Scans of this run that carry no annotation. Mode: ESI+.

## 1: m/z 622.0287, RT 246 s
mz = [289.9417, 290.9284, 331.9522, 351.9583, 352.9420, 353.9561, 393.9689, 413.9780, 415.9725, 455.9885, 457.9851, 475.9925, 477.9894, 478.9836, 540.0067, 541.0084, 558.0172, 622.0305]
intensity = [12, 8, 20, 16, 7, 9, 42, 25, 25, 36, 8, 42, 58, 8, 157, 16, 56, 1000]

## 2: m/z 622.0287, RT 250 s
mz = [269.9384, 289.9453, 290.9306, 331.9576, 351.9644, 353.9559, 373.9659, 393.9728, 413.9787, 415.9742, 455.9906, 457.9850, 475.9983, 477.9929, 540.0099, 541.0110, 558.0195, 622.0313]
intensity = [9, 12, 10, 21, 16, 9, 8, 36, 24, 21, 31, 11, 35, 67, 144, 16, 58, 1000]

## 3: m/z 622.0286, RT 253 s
mz = [289.9433, 290.9258, 291.9375, 329.9588, 331.9525, 351.9579, 393.9700, 413.9754, 415.9706, 455.9854, 457.9834, 475.9916, 477.9881, 478.9884, 540.0058, 541.0083, 558.0176, 622.0289]
intensity = [10, 9, 9, 9, 24, 18, 38, 27, 23, 31, 8, 43, 61, 8, 160, 18, 52, 1000]

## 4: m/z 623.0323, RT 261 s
mz = [289.9438, 290.9253, 331.9516, 351.9589, 353.9539, 373.9636, 393.9711, 413.9775, 415.9722, 455.9870, 457.9830, 475.9922, 477.9896, 478.9880, 540.0060, 541.0087, 558.0178, 623.0323]
intensity = [64, 53, 141, 105, 62, 53, 244, 182, 111, 230, 70, 229, 352, 45, 1000, 120, 343, 867]

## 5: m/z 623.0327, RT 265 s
mz = [269.9373, 289.9433, 290.9281, 331.9523, 351.9592, 353.9547, 393.9692, 413.9738, 415.9706, 455.9879, 457.9848, 475.9929, 477.9903, 540.0063, 541.0070, 558.0154, 559.0152, 623.0322]
intensity = [59, 70, 51, 130, 100, 58, 231, 158, 150, 188, 64, 217, 374, 1000, 110, 340, 44, 781]

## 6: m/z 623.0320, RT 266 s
mz = [125.9913, 287.9448, 289.9443, 331.9529, 333.9463, 351.9593, 353.9555, 393.9696, 413.9755, 415.9733, 455.9862, 457.9821, 475.9946, 477.9896, 540.0066, 541.0085, 558.0186, 623.0317]
intensity = [54, 56, 89, 107, 51, 94, 58, 238, 132, 147, 203, 73, 219, 388, 1000, 120, 314, 812]

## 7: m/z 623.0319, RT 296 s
mz = [287.9464, 289.9427, 291.9379, 329.9585, 331.9536, 351.9576, 393.9693, 413.9766, 415.9732, 455.9864, 457.9826, 475.9934, 477.9902, 478.9855, 540.0059, 541.0101, 558.0159, 623.0324]
intensity = [46, 72, 53, 47, 123, 78, 236, 175, 110, 180, 58, 253, 410, 47, 1000, 120, 310, 821]

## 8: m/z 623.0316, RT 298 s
mz = [125.9923, 289.9406, 290.9235, 331.9515, 351.9586, 353.9526, 393.9692, 413.9772, 415.9715, 455.9872, 457.9808, 475.9930, 477.9898, 478.9818, 540.0052, 541.0091, 558.0166, 623.0327]
intensity = [52, 73, 51, 147, 80, 61, 248, 155, 153, 211, 70, 229, 379, 50, 1000, 120, 336, 840]

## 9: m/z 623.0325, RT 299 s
mz = [125.9921, 287.9463, 289.9417, 290.9288, 329.9561, 331.9535, 351.9596, 393.9695, 413.9755, 415.9708, 455.9873, 457.9790, 475.9926, 477.9876, 540.0056, 541.0074, 558.0158, 623.0308]
intensity = [54, 60, 70, 53, 58, 129, 108, 229, 171, 161, 217, 61, 264, 380, 1000, 113, 327, 820]

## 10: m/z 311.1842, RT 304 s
mz = [125.0567, 135.1150, 149.0970, 153.0551, 153.1297, 163.1103, 175.0733, 181.0476, 181.0841, 191.1110, 193.1157, 209.1152, 210.1210, 219.0115, 235.0572, 237.1105, 309.1359, 309.1999]
intensity = [38, 35, 63, 94, 39, 48, 57, 36, 41, 126, 36, 1000, 75, 54, 42, 243, 38, 41]

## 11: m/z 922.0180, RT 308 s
mz = [175.0637, 179.0140, 203.0208, 208.0605, 258.9671, 419.0716, 541.4345, 789.9802, 847.6714, 922.0110]
intensity = [32, 43, 33, 29, 47, 33, 42, 44, 32, 1000]

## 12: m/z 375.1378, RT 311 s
mz = [125.0977, 126.0563, 208.1413, 209.1271, 210.1116, 218.1260, 219.1130, 275.1709, 276.1829, 278.8095, 290.9744, 292.2005, 293.1815, 302.1373, 302.1838, 303.0799, 303.1780, 358.2460]
intensity = [102, 83, 161, 771, 159, 219, 122, 481, 173, 88, 84, 698, 555, 136, 1000, 89, 92, 105]

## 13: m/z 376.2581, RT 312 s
mz = [145.0244, 175.9655, 191.1187, 194.1319, 208.1426, 209.1273, 210.1139, 210.1376, 218.1281, 219.1187, 274.1869, 275.1802, 292.1975, 293.1804, 295.1920, 302.1808, 343.2239, 376.2573]
intensity = [48, 56, 82, 52, 129, 385, 76, 81, 165, 73, 62, 70, 330, 117, 48, 158, 112, 1000]

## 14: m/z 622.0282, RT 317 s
mz = [287.9411, 289.9391, 290.9244, 331.9494, 351.9555, 373.9583, 393.9660, 395.9623, 413.9748, 415.9704, 455.9844, 457.9764, 475.9914, 477.9879, 540.0034, 541.0052, 558.0112, 622.0282]
intensity = [9, 14, 10, 20, 17, 8, 40, 10, 28, 25, 36, 14, 42, 62, 166, 16, 56, 1000]

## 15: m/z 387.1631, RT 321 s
mz = [136.9213, 154.9310, 156.9233, 164.9256, 172.9094, 172.9443, 190.9540, 208.9638, 213.9690, 243.1596, 261.1747, 305.1063, 323.1176, 341.1291, 342.1365, 343.1386, 344.8760, 359.1454]
intensity = [357, 207, 56, 44, 51, 400, 1000, 321, 79, 81, 82, 118, 73, 437, 62, 97, 103, 61]

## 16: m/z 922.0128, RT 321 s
mz = [177.9435, 190.9545, 195.9570, 208.9585, 288.9165, 292.8885, 305.1127, 311.1243, 323.1165, 341.0608, 341.1327, 342.1361, 343.1204, 359.1400, 509.3164, 677.9857, 678.9702, 922.0131]
intensity = [15, 77, 27, 27, 28, 20, 19, 27, 43, 16, 143, 18, 18, 76, 28, 13, 21, 1000]

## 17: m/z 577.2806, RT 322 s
mz = [104.0986, 142.9401, 144.9286, 149.0615, 159.1114, 184.0694, 190.9490, 208.1422, 223.1438, 311.1251, 312.0370, 312.1266, 313.1267, 329.1248, 352.1493, 431.0957, 489.0699]
intensity = [31, 319, 24, 52, 28, 34, 23, 28, 22, 1000, 28, 206, 26, 22, 24, 25, 29]

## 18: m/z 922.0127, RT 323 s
mz = [172.9444, 190.9493, 208.9591, 213.9678, 311.1173, 312.1279, 341.1297, 342.1316, 359.1350, 360.1445, 421.0882, 439.0966, 491.3112, 509.3108, 510.3204, 677.9733, 789.9858, 922.0090]
intensity = [32, 139, 40, 26, 32, 25, 191, 43, 99, 47, 23, 25, 20, 33, 22, 28, 26, 1000]

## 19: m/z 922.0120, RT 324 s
mz = [190.9200, 190.9538, 195.9597, 213.1660, 213.9688, 305.1055, 311.1165, 323.1216, 339.1176, 341.1279, 342.1327, 359.1391, 492.3121, 509.3403, 527.3280, 677.9825, 789.9920, 922.0169]
intensity = [20, 160, 29, 22, 62, 22, 52, 21, 24, 127, 42, 80, 24, 21, 23, 20, 35, 1000]

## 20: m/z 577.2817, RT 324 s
mz = [122.9536, 129.0527, 142.9392, 148.0899, 151.1500, 281.1029, 311.1248, 312.1291, 313.1236, 329.1103, 331.2657]
intensity = [21, 25, 357, 24, 23, 20, 1000, 143, 27, 26, 26]

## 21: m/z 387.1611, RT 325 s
mz = [136.9222, 154.9321, 172.9421, 175.1163, 190.9511, 192.9498, 195.1530, 195.9578, 208.9640, 243.1599, 261.1588, 264.9223, 305.1122, 306.1062, 323.1204, 341.1269, 342.1250, 359.1385]
intensity = [417, 299, 518, 47, 1000, 76, 43, 42, 229, 71, 50, 56, 87, 44, 89, 385, 91, 108]

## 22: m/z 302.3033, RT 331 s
mz = [106.0887, 133.0314, 145.0675, 172.9519, 173.0473, 258.2609, 258.2866, 261.1754, 282.2741, 284.2946, 302.3023]
intensity = [90, 52, 54, 50, 46, 50, 67, 63, 54, 280, 1000]

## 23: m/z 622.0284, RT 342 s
mz = [269.9339, 289.9432, 291.9381, 331.9514, 351.9580, 373.9627, 393.9685, 413.9747, 415.9715, 455.9857, 457.9837, 475.9911, 477.9875, 478.9863, 540.0049, 541.0052, 558.0151, 622.0290]
intensity = [10, 12, 10, 25, 14, 8, 41, 31, 27, 37, 13, 41, 67, 9, 168, 18, 55, 1000]

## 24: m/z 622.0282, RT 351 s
mz = [125.9908, 287.9466, 289.9424, 331.9539, 351.9596, 393.9695, 413.9774, 415.9719, 455.9884, 457.9843, 475.9918, 477.9888, 478.9872, 540.0067, 541.0101, 558.0170, 559.0225, 622.0297]
intensity = [8, 10, 13, 21, 17, 45, 30, 23, 32, 12, 48, 65, 11, 165, 19, 64, 8, 1000]

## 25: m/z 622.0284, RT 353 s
mz = [287.9469, 289.9417, 331.9526, 351.9578, 353.9548, 393.9701, 395.9661, 413.9771, 415.9716, 455.9866, 457.9815, 475.9959, 477.9877, 540.0057, 541.0076, 558.0184, 559.0189, 622.0294]
intensity = [10, 13, 19, 16, 11, 41, 11, 31, 26, 41, 11, 39, 70, 169, 20, 53, 10, 1000]

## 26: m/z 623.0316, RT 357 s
mz = [287.9461, 289.9428, 291.9388, 331.9517, 351.9592, 391.9728, 393.9689, 413.9757, 415.9698, 455.9863, 457.9813, 475.9917, 477.9884, 478.9828, 540.0047, 541.0070, 558.0146, 623.0317]
intensity = [44, 66, 47, 131, 63, 44, 220, 135, 140, 156, 80, 231, 377, 71, 1000, 123, 287, 746]

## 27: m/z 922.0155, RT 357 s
mz = [115.0341, 160.9077, 311.1783, 537.3518, 644.0017, 730.4136, 790.0590, 800.4766, 922.0123]
intensity = [41, 56, 37, 37, 147, 40, 45, 44, 1000]

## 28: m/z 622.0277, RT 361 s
mz = [287.9474, 289.9431, 290.9252, 291.9382, 331.9531, 351.9568, 393.9703, 413.9749, 415.9739, 455.9857, 457.9837, 475.9936, 477.9880, 478.9898, 540.0059, 541.0100, 558.0181, 622.0303]
intensity = [13, 12, 12, 11, 22, 19, 46, 31, 27, 38, 15, 47, 76, 13, 172, 22, 54, 1000]

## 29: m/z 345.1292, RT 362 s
mz = [121.0289, 132.0546, 148.9329, 149.0223, 150.0256, 153.1699, 163.0384, 169.1063, 195.0687, 236.1800, 245.0812, 261.1388, 281.1649, 285.0082, 303.0839, 304.0872, 305.0917, 345.1248]
intensity = [41, 49, 51, 1000, 64, 41, 43, 44, 48, 41, 177, 87, 45, 43, 640, 149, 52, 232]

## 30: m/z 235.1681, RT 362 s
mz = [107.0879, 121.0940, 122.1043, 123.0212, 150.0683, 163.0719, 179.1058, 180.1082, 203.8663, 211.0680, 219.1385, 235.1693]
intensity = [38, 42, 41, 39, 35, 86, 923, 124, 34, 37, 79, 1000]

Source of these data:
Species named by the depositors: Coral
Acquired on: Q Exactive
Title: Coral Organelles
